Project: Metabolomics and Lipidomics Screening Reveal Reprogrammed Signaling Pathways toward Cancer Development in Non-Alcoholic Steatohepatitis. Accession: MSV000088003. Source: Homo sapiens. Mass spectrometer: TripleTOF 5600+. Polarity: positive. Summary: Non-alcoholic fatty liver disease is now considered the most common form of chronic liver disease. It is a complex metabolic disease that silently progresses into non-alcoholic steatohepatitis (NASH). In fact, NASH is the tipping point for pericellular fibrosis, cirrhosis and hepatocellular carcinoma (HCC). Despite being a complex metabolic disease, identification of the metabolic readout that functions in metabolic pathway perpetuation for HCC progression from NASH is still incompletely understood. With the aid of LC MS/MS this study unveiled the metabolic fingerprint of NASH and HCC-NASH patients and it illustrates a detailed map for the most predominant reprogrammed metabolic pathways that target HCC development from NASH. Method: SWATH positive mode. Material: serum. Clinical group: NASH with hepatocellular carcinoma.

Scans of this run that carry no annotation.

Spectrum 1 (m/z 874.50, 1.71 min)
mz	intensity %
191.040	52
203.052	100
216.920	42
687.663	37
730.721	37
778.448	72
780.448	93
782.444	74
784.451	42
796.432	50
798.412	70
800.422	55
808.527	35
810.563	49
820.573	36
850.683	39
852.541	62
854.594	39
856.588	66
856.733	36
858.651	43
860.681	45
861.538	41
862.565	77
863.521	38
863.755	38
868.719	35
872.602	81

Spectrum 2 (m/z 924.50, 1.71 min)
mz	intensity %
203.051	73
726.675	44
748.623	38
780.460	46
782.441	70
784.440	62
786.447	79
790.464	37
794.421	42
796.425	65
798.433	100
800.431	65
802.435	58
808.566	41
852.598	44
864.543	45
866.563	46
900.605	59
902.566	51
905.562	55
908.636	64
909.603	42
910.555	42
914.702	51
916.583	44
918.658	65
921.705	43
922.509	45

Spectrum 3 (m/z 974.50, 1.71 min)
mz	intensity %
191.039	25
203.052	27
664.528	24
778.449	38
780.447	77
782.441	100
784.437	69
786.438	42
794.454	31
796.426	29
798.414	56
800.407	30
814.709	23
856.651	24
859.550	25
881.533	23
954.555	27
955.613	38
956.326	33
956.621	24
958.318	41
959.577	31
962.326	25
963.634	26
966.545	23
968.167	23
968.583	29
970.303	25

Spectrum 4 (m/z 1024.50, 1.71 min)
mz	intensity %
203.052	33
778.455	30
780.450	73
782.446	100
784.431	81
786.430	33
794.434	28
796.420	27
798.418	54
800.405	87
802.404	25
834.503	29
846.539	28
890.558	28
913.574	27
1000.463	28
1001.126	28
1004.485	38
1008.471	28
1010.661	29
1012.618	25
1013.558	28
1014.281	38
1015.561	44
1016.274	44
1016.605	37
1020.556	28
1021.466	26

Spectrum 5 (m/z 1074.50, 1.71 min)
mz	intensity %
203.054	64
746.605	44
778.447	69
780.450	67
782.440	66
784.455	70
794.448	46
800.411	86
928.595	53
948.550	43
956.615	43
957.467	50
1028.506	50
1040.609	45
1051.407	69
1052.461	76
1053.641	53
1054.591	100
1055.400	44
1057.694	62
1059.727	46
1062.249	65
1063.604	47
1066.564	57
1067.532	88
1068.530	69
1069.578	57
1072.429	60

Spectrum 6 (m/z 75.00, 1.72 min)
mz	intensity %
51.024	1
53.002	2
55.054	5
56.049	5
57.033	1
57.058	4
58.065	6
59.060	66
59.862	4
60.044	100
61.043	25
62.046	3
65.039	2
69.045	2
70.066	7
72.081	5

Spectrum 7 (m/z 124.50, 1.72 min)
mz	intensity %
55.055	17
56.050	15
57.058	7
58.065	100
59.072	35
60.045	49
60.081	9
61.040	6
65.038	4
70.066	74
71.067	7
72.081	39
80.948	15
82.026	10
82.945	6
83.060	8
84.045	30
84.081	14
86.070	4
87.045	4
90.976	4
102.054	4
104.106	20
114.066	27
115.067	3
116.070	10
118.086	97
119.089	11

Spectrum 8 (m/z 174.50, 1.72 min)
mz	intensity %
57.033	6
58.064	6
59.061	33
60.080	16
70.065	32
80.948	36
82.944	11
84.044	7
84.080	10
85.028	24
90.977	15
100.076	17
103.038	20
110.070	7
116.071	8
118.086	81
130.048	9
130.086	12
135.005	8
143.116	9
157.097	30
158.097	7
160.096	11
162.050	7
162.113	100
163.062	8
163.116	13
171.077	13

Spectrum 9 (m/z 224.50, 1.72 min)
mz	intensity %
70.065	6
80.947	34
82.944	13
90.976	26
96.922	7
114.064	5
118.084	5
129.067	5
132.988	7
135.002	9
144.100	45
145.102	6
149.022	6
157.100	5
158.963	8
160.036	5
162.050	13
174.014	8
187.059	22
191.039	9
203.053	100
204.055	18
204.125	4
205.064	4
205.157	14
215.016	5
219.175	6
220.182	5

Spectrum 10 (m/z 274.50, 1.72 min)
mz	intensity %
80.946	96
82.943	28
90.975	22
96.921	14
104.991	8
135.000	40
138.904	13
140.902	7
149.021	73
150.020	14
154.966	14
158.962	12
160.032	26
162.049	46
164.920	9
165.011	13
174.011	15
191.038	9
198.859	8
203.051	100
204.054	7
206.892	9
208.891	7
216.921	23
218.917	9
225.033	13
226.949	17
258.979	7

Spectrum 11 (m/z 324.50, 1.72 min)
mz	intensity %
80.946	62
82.943	22
90.975	12
96.920	13
132.988	7
135.002	47
136.047	19
138.905	12
154.970	15
158.963	9
160.034	21
162.050	42
164.028	8
164.920	13
174.013	14
187.058	13
191.040	35
194.961	12
196.865	13
198.860	13
203.052	100
204.055	8
206.894	14
208.889	7
216.923	35
218.919	13
280.961	17
301.138	7

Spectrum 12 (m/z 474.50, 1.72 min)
mz	intensity %
80.946	37
135.001	45
158.962	20
160.033	23
162.049	55
164.027	18
191.039	43
196.864	31
198.861	33
206.893	24
208.889	21
216.921	100
218.916	32
226.950	58
232.895	21
254.823	40
256.820	50
258.815	23
270.976	21
280.958	19
314.777	24
316.774	17
338.921	35
341.017	31
342.865	16
352.896	20
429.087	22
445.118	29

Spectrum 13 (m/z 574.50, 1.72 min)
mz	intensity %
135.002	81
160.034	39
162.049	68
191.040	85
196.864	32
198.861	41
203.051	35
206.892	39
208.891	30
216.923	100
218.922	32
226.951	58
232.896	35
254.824	63
256.820	80
258.819	37
260.948	38
270.977	44
280.963	24
338.921	51
340.920	28
342.065	22
372.740	27
374.736	25
422.895	22
432.693	23
456.837	30
516.779	26

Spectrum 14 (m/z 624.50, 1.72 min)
mz	intensity %
135.001	58
162.048	55
191.039	60
196.864	29
203.051	73
216.922	100
218.919	44
226.949	80
232.896	43
254.822	76
256.819	78
258.817	36
260.946	30
270.975	52
338.917	48
355.067	45
372.736	45
374.731	39
430.693	72
432.693	77
434.688	31
454.839	34
456.839	32
478.844	38
516.774	35
610.179	81
611.191	37
612.178	30

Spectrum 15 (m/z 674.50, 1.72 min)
mz	intensity %
135.003	50
162.048	39
191.039	75
203.051	100
206.893	24
216.923	93
218.920	33
219.028	38
226.952	64
232.896	41
254.826	37
256.821	59
258.819	30
260.946	28
270.978	52
338.922	27
352.894	25
372.735	31
402.827	41
412.855	28
430.700	29
432.697	26
454.848	26
488.656	28
490.651	47
572.762	28
630.742	24
658.718	24

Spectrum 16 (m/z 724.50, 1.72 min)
mz	intensity %
135.001	35
162.049	31
191.038	49
203.051	100
216.921	61
219.023	42
226.950	40
256.818	26
270.973	45
390.790	26
392.795	24
400.827	30
402.827	21
430.702	21
456.849	23
508.709	21
528.772	21
546.605	25
586.728	28
594.764	25
596.758	21
606.772	23
622.740	22
702.652	22
704.646	26
712.671	34
714.673	25
722.718	30

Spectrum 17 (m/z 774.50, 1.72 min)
mz	intensity %
191.039	39
203.051	100
219.026	37
430.693	44
432.688	49
488.653	47
490.652	58
546.616	47
548.613	65
550.606	48
604.572	68
606.567	92
608.566	83
610.558	38
622.542	44
662.530	46
664.527	94
666.525	89
668.524	41
680.504	42
682.495	45
722.479	74
724.480	71
726.479	35
728.486	35
738.458	32
740.445	42
762.608	31

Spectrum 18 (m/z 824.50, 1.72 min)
mz	intensity %
191.039	50
203.052	100
216.923	42
226.952	38
430.698	41
432.698	49
490.651	60
548.606	44
606.573	54
620.704	36
664.530	53
666.529	49
778.455	64
780.460	78
782.454	61
784.445	98
786.430	37
800.444	39
800.694	37
802.419	43
802.629	38
803.602	43
807.757	37
808.573	41
810.740	49
812.396	48
815.720	37
816.388	36

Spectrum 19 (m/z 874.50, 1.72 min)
mz	intensity %
191.041	45
203.054	100
219.028	35
564.593	34
604.585	31
606.570	31
680.512	36
714.677	44
730.719	34
780.450	61
782.438	79
784.445	49
796.421	43
798.412	43
800.416	42
802.463	36
806.591	31
832.569	39
852.631	34
858.580	44
859.538	33
862.609	43
863.545	37
864.628	46
865.671	33
866.615	40
868.694	47
872.693	41

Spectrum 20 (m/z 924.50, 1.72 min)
mz	intensity %
203.053	52
782.430	64
784.437	77
786.433	100
788.432	59
794.426	74
796.412	66
798.424	80
800.431	57
836.526	47
846.539	52
864.555	56
866.547	42
868.543	52
873.565	45
904.674	60
905.690	50
906.600	45
908.592	54
910.639	52
911.701	47
912.576	51
914.614	59
916.174	47
916.626	53
919.654	49
920.630	72
922.549	53

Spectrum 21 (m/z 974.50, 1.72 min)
mz	intensity %
191.037	33
203.050	26
664.526	25
778.444	51
780.441	86
782.433	100
784.432	76
786.444	48
794.450	39
796.422	59
798.428	42
800.406	45
802.413	39
814.382	26
840.632	23
846.570	29
906.673	23
951.707	43
954.664	23
956.314	32
956.552	23
957.651	41
958.344	38
960.322	24
963.600	28
964.627	25
967.632	29
972.606	35

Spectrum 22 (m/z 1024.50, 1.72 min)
mz	intensity %
191.038	33
664.532	28
666.528	31
778.450	42
780.446	73
782.444	100
784.440	82
786.444	52
794.433	35
796.417	55
798.418	45
800.432	50
802.419	31
833.676	28
888.558	37
896.551	31
919.604	28
954.656	30
1003.550	43
1004.449	26
1005.596	26
1007.570	28
1011.622	30
1012.292	26
1014.287	26
1015.580	30
1018.269	30
1021.097	32

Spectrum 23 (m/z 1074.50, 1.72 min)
mz	intensity %
203.052	64
778.445	60
780.445	72
782.452	92
784.448	73
786.437	81
796.423	93
816.388	61
865.571	61
933.543	55
958.303	54
969.531	54
975.581	56
984.446	54
1050.580	72
1051.578	71
1055.514	69
1060.653	69
1063.392	57
1064.493	74
1064.643	74
1066.410	90
1067.572	58
1068.383	100
1068.561	67
1070.417	56
1071.458	64
1071.620	62

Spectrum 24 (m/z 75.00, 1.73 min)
mz	intensity %
53.002	1
55.054	4
56.050	3
57.058	4
58.065	12
58.880	1
59.061	58
59.861	2
60.045	100
61.044	25
69.047	1
70.065	4
72.080	4

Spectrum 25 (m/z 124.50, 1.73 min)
mz	intensity %
55.055	23
56.050	13
57.057	7
58.065	100
59.073	32
60.045	48
60.081	11
61.041	6
70.065	66
71.068	8
72.082	33
80.948	18
82.026	7
82.945	4
83.061	5
84.045	27
84.081	12
85.080	3
86.070	4
90.979	3
91.054	3
102.055	3
104.108	20
114.066	23
115.068	3
116.071	9
118.087	93
119.089	8

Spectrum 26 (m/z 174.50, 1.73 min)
mz	intensity %
58.065	11
59.060	26
60.080	15
70.065	28
80.946	35
82.944	13
84.043	7
84.080	10
85.028	18
90.975	15
100.075	14
103.038	19
111.090	6
116.068	7
118.086	74
119.089	7
130.049	9
130.086	12
135.001	11
143.117	8
145.048	8
157.096	35
160.096	15
162.050	7
162.111	100
163.049	9
163.116	15
171.076	9

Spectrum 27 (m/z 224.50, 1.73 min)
mz	intensity %
70.065	5
80.946	38
82.943	18
90.975	27
96.920	8
104.990	5
114.063	7
120.002	4
132.985	6
135.001	14
142.082	4
144.100	42
145.102	6
149.022	8
157.096	5
158.962	10
160.034	4
162.048	17
164.918	5
174.012	8
187.058	25
191.040	14
203.051	100
204.056	15
205.157	21
215.014	5
219.175	5
220.183	6

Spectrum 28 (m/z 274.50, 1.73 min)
mz	intensity %
80.946	100
82.944	35
90.975	23
96.920	13
104.991	12
135.002	46
138.904	13
140.901	6
149.022	68
150.021	11
154.967	12
158.963	15
160.033	22
162.050	49
164.030	5
164.921	9
165.012	9
174.012	15
191.039	9
196.863	7
203.053	93
204.058	7
205.087	6
206.895	9
216.923	20
218.919	7
225.034	10
226.949	12

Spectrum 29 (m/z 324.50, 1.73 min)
mz	intensity %
80.948	68
82.945	25
90.977	14
96.922	14
98.918	8
135.002	61
136.046	16
138.905	15
140.902	9
154.970	17
158.965	10
160.035	20
162.050	41
164.031	9
164.922	12
174.014	15
187.058	13
191.040	34
194.961	14
196.865	9
198.862	11
203.052	100
206.894	12
208.888	9
216.922	37
218.919	13
280.962	14
301.141	9

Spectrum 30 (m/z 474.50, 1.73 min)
mz	intensity %
80.946	35
135.001	57
158.962	20
160.034	27
162.049	55
174.011	19
191.039	43
196.864	36
198.860	35
206.891	24
208.890	23
216.921	100
218.918	35
226.950	59
232.897	18
254.821	43
256.819	57
258.816	25
270.977	27
280.960	19
314.781	27
335.922	15
338.919	28
341.016	33
352.899	19
429.083	30
445.121	22
454.833	21

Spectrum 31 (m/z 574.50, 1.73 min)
mz	intensity %
80.946	26
135.003	97
150.976	27
160.034	36
162.050	73
191.041	78
196.864	28
198.862	33
203.049	38
206.893	45
216.921	100
218.921	35
226.950	62
232.896	42
254.823	59
256.819	82
258.818	38
260.950	32
266.850	24
270.976	52
338.922	63
340.918	25
342.063	29
372.737	32
374.736	26
382.763	25
390.794	29
456.837	25

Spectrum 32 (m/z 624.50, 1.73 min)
mz	intensity %
135.001	82
160.033	34
162.049	66
191.040	77
196.864	34
198.861	33
203.051	65
216.922	94
218.919	35
226.950	74
232.896	34
254.823	65
256.820	100
258.817	63
260.947	31
270.976	59
310.879	29
314.779	29
338.918	46
355.065	55
372.737	42
430.698	43
432.690	47
488.659	32
490.657	47
610.180	61
611.183	42
612.181	43

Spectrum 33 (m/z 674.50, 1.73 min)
mz	intensity %
135.002	73
162.049	47
191.040	86
203.053	86
216.922	100
218.919	36
226.952	59
232.896	38
254.822	43
256.822	64
260.949	35
270.977	48
308.879	30
342.870	30
372.734	32
402.822	40
410.856	38
430.695	43
432.692	36
450.757	32
488.658	47
490.650	44
518.742	40
538.805	42
548.609	31
654.725	34
658.712	35
664.756	31

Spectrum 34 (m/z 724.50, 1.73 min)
mz	intensity %
135.002	38
162.049	29
191.040	37
203.052	100
216.923	53
219.025	37
226.952	43
232.899	22
256.822	25
270.979	38
310.876	24
402.823	21
410.859	18
430.697	24
526.773	19
538.805	19
542.778	22
546.606	24
599.775	20
606.788	21
658.725	19
664.774	20
700.752	19
706.648	23
707.788	20
710.797	19
714.673	20
718.785	24

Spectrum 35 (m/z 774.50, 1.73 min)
mz	intensity %
191.041	35
203.052	81
216.923	50
256.820	38
270.975	37
372.738	42
430.696	63
432.695	55
488.654	68
490.651	83
546.613	64
548.608	100
550.605	71
564.584	37
604.565	75
606.567	93
608.568	76
610.562	46
662.528	69
664.527	99
666.520	80
668.522	42
680.504	39
682.497	53
722.484	64
724.484	73
726.479	41
768.654	68

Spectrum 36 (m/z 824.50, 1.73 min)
mz	intensity %
191.041	32
203.052	100
216.922	45
219.025	37
226.951	30
548.605	34
606.569	30
608.565	34
624.550	36
644.702	34
654.724	32
662.527	31
664.538	56
666.528	42
668.523	37
687.678	38
722.490	43
726.480	30
780.445	53
782.432	59
784.440	38
786.437	30
802.429	34
804.621	49
814.657	31
815.711	39
818.568	31
820.556	31

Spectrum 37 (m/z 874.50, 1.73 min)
mz	intensity %
135.002	36
191.038	43
203.051	76
680.519	34
778.449	41
780.442	100
782.452	79
784.434	50
792.482	44
802.415	34
834.542	32
850.642	32
850.747	32
852.502	38
854.553	34
856.565	47
856.719	49
857.766	35
859.693	35
860.585	50
861.573	61
862.538	43
863.540	35
864.547	41
866.585	48
868.512	33
871.543	43
872.664	33

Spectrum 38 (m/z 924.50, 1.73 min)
mz	intensity %
191.039	45
203.052	90
726.650	44
738.657	48
780.449	71
784.430	79
786.441	58
794.458	52
796.432	100
798.413	73
800.416	55
812.400	51
817.568	49
864.560	46
900.634	44
901.665	62
902.547	47
904.678	54
906.516	45
908.539	47
910.598	49
912.572	54
914.647	58
915.591	49
916.632	48
916.712	50
918.537	62
922.569	51

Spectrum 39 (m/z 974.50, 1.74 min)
mz	intensity %
191.040	28
778.444	63
780.441	88
782.446	100
784.440	82
786.440	64
794.426	42
796.420	60
798.415	63
800.419	43
812.391	29
836.505	40
861.534	38
888.570	38
953.552	29
954.319	38
956.337	45
956.611	44
958.313	45
959.644	32
960.311	51
962.549	27
964.674	48
965.769	27
968.595	28
970.284	27
970.552	29
972.282	29

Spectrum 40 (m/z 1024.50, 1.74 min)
mz	intensity %
778.446	24
780.442	61
782.444	100
784.448	53
786.444	28
794.444	24
796.426	30
798.419	48
800.419	22
979.591	22
1001.538	25
1002.697	21
1005.533	23
1005.651	29
1008.455	27
1010.591	29
1010.699	26
1012.295	39
1013.656	41
1014.605	21
1016.284	30
1016.504	37
1017.586	26
1018.286	32
1018.439	26
1020.278	25
1020.462	29
1022.541	22

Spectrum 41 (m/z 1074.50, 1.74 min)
mz	intensity %
780.452	81
782.450	83
784.448	60
798.417	74
800.430	66
863.544	58
890.536	52
914.540	51
924.653	59
948.652	53
965.516	68
1038.439	55
1052.562	65
1054.503	61
1056.385	77
1057.489	57
1057.622	54
1058.385	81
1062.438	83
1062.634	100
1063.457	52
1066.613	52
1068.545	67
1069.069	56
1070.704	63
1072.241	60
1072.562	74
1074.512	53

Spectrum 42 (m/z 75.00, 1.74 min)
mz	intensity %
55.054	4
56.051	2
57.057	3
58.065	7
58.880	2
59.060	69
59.861	2
60.044	100
61.043	25
61.346	1
69.045	1
70.066	4
72.080	3

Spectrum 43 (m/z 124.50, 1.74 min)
mz	intensity %
55.055	19
56.050	14
57.058	7
58.065	97
59.073	29
60.045	49
60.082	6
61.040	7
70.066	59
71.067	6
72.081	36
73.064	3
77.037	4
80.948	17
82.026	10
82.945	7
83.059	8
84.045	33
84.083	14
86.071	3
87.045	3
104.107	20
108.082	3
109.010	4
114.067	25
116.071	12
118.087	100
119.090	9

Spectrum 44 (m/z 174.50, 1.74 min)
mz	intensity %
58.064	8
59.060	36
60.079	16
70.064	42
80.946	39
82.944	14
84.079	13
85.027	20
90.975	17
100.075	15
103.038	27
110.070	10
111.087	8
116.068	10
118.085	82
119.087	9
130.049	9
130.086	13
135.000	14
143.117	11
157.095	31
158.094	8
160.095	14
162.048	8
162.111	100
163.046	8
163.114	15
171.075	13

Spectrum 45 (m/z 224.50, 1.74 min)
mz	intensity %
70.065	6
80.947	37
82.943	15
90.976	23
96.921	6
114.065	5
132.987	7
135.002	13
144.101	42
145.104	6
149.022	6
157.096	5
158.964	7
160.033	3
162.050	15
164.918	4
174.014	6
177.059	3
187.058	17
191.042	9
192.053	4
203.053	100
204.058	18
205.159	14
206.161	3
215.018	5
219.179	4
220.182	3

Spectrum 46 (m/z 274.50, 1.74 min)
mz	intensity %
80.946	100
82.944	32
90.975	23
96.920	12
104.991	11
135.002	59
138.906	11
149.023	85
150.021	14
154.968	14
158.964	16
160.033	21
162.050	53
164.029	7
164.922	12
165.014	13
174.014	15
191.041	11
198.862	8
203.053	93
204.057	9
206.893	9
208.892	7
216.923	21
218.920	7
225.035	9
226.953	15
258.981	7

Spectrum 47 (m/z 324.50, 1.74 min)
mz	intensity %
80.948	71
82.945	25
90.978	9
96.922	18
134.022	9
135.004	74
136.047	12
138.906	13
140.903	8
154.971	18
158.965	8
160.035	17
162.051	39
164.922	11
174.014	16
187.058	12
191.042	32
194.961	13
196.865	9
198.861	10
203.054	100
204.054	9
206.895	13
208.891	9
216.922	41
218.921	11
280.961	15
301.144	9

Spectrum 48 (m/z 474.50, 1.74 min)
mz	intensity %
80.946	41
135.002	83
150.976	20
158.964	20
160.034	26
162.050	60
164.029	19
191.041	67
196.863	32
198.862	32
206.892	23
207.018	21
208.892	22
216.922	100
218.920	36
226.951	62
232.895	20
254.822	40
256.820	51
258.816	27
270.975	27
280.964	22
314.778	29
338.919	32
341.019	32
374.734	18
429.087	26
445.119	28

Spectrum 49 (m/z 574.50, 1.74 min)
mz	intensity %
80.946	35
96.919	28
135.001	100
150.976	25
160.032	36
162.048	71
191.039	85
196.864	36
198.859	42
203.053	34
206.894	47
216.922	88
218.917	33
226.949	48
232.896	26
254.820	41
256.819	83
258.814	51
260.946	41
270.977	38
277.967	25
308.874	24
337.920	22
338.918	48
342.060	27
372.742	26
374.731	22
508.718	21

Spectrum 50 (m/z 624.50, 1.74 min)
mz	intensity %
135.001	100
162.048	50
191.039	84
196.862	47
203.052	97
216.921	93
226.950	68
232.897	41
254.820	48
256.818	99
258.814	50
260.948	43
270.977	64
338.915	67
355.068	43
372.737	51
430.696	59
432.693	57
434.681	42
478.847	33
484.778	44
488.657	37
490.651	37
492.651	39
606.788	32
610.180	75
611.193	44
612.178	35

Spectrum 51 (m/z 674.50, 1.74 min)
mz	intensity %
135.001	100
162.049	55
191.037	96
203.051	96
216.921	91
218.918	34
219.025	47
226.949	71
232.894	39
254.821	71
256.819	94
258.816	41
260.947	34
270.979	54
308.878	61
310.874	50
338.918	39
372.735	48
374.734	49
400.829	33
402.822	41
430.696	39
432.685	39
488.655	37
490.655	46
492.654	37
548.606	39
656.716	36
